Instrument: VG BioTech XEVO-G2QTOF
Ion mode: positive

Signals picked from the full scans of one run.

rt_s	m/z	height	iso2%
326	1290.343	6.1e2	-
326	1171.373	6.2e2	-
326	495.201	6.2e2	-
326	1053.406	5.9e2	-
327	191.142	4.5e2	-
327	586.230	8.6e2	-
327	594.175	5.9e2	-
327	301.218	5.6e2	-
327	1054.372	1.0e3	-
327	1171.343	7.3e2	-
327	609.158	5.3e2	-
327	547.210	1.2e3	-
327	608.153	5.8e2	-
327	608.164	6.3e2	-
327	1252.313	8.7e2	-
328	137.132	1.6e3	-
328	499.197	1.3e3	-
328	1251.286	8.8e2	-
328	667.175	6.7e2	-
328	674.232	7.4e2	-
328	1171.378	7.0e2	-
328	263.165	7.0e2	-
328	289.152	5.8e2	-
328	1133.323	4.7e2	-
328	1252.312	5.7e2	-
328	287.052	5.7e2	-
328	1071.388	1.2e3	35
328	509.274	1.0e3	-
328	676.234	4.8e2	-
328	163.038	4.8e2	-
328	1154.364	6.9e2	-
329	494.292	8.4e2	-
329	305.244	4.7e2	-
329	1154.338	8.8e2	-
329	481.180	4.6e2	-
329	1054.381	9.7e2	-
329	295.103	6.4e2	-
329	628.161	6.2e2	-
329	1171.346	6.7e2	-
329	547.207	1.2e3	-
330	493.184	7.9e2	-
330	530.196	5.1e2	-
330	1054.374	9.1e2	-
330	1170.381	7.4e2	-
330	509.268	5.1e2	-
330	499.187	8.6e2	-
330	667.208	4.9e2	-
330	512.197	8.2e2	-
330	1071.366	6.7e2	-
330	1290.329	6.2e2	-
330	249.184	7.3e2	-
330	1072.387	6.4e2	-
330	209.152	4.5e2	-
331	675.230	7.4e2	-
331	1071.384	7.3e2	-
331	608.139	4.5e2	-
331	510.189	1.3e3	-
331	628.167	4.6e2	-
331	247.169	5.9e2	-
331	191.142	5.0e2	-
331	1053.354	4.9e2	-
331	481.185	4.7e2	-
332	510.172	9.0e2	-
332	569.231	5.3e2	-
332	763.128	4.8e2	-
332	644.256	5.2e2	-
332	628.153	4.6e2	-
332	674.226	9.2e2	-
332	259.210	7.9e2	-
332	526.272	1.4e3	-
332	511.191	8.5e2	-
332	630.274	8.5e2	-
332	301.216	4.6e2	-
332	1153.364	7.7e2	-
333	634.293	6.9e2	-
333	269.225	6.8e2	-
333	287.236	4.6e2	-
333	1153.342	7.3e2	-
333	565.198	4.7e2	-
333	259.205	9.4e2	-
333	667.197	6.4e2	-
334	565.217	5.6e2	-
334	365.320	5.1e2	-
334	666.195	1.4e3	-
334	383.330	8.4e2	-
334	692.238	4.6e2	-
334	259.206	9.8e2	-
334	632.288	6.4e2	-
335	546.197	6.5e2	-
335	499.194	5.6e2	-
335	673.215	1.2e3	-
335	133.102	4.6e2	-
335	524.261	1.1e3	-
335	491.173	8.9e2	-
335	529.203	1.5e3	-
335	632.287	4.5e2	-
336	1294.822	4.8e2	-
336	565.212	6.8e2	-
336	491.168	1.1e3	-
336	529.213	7.5e2	-
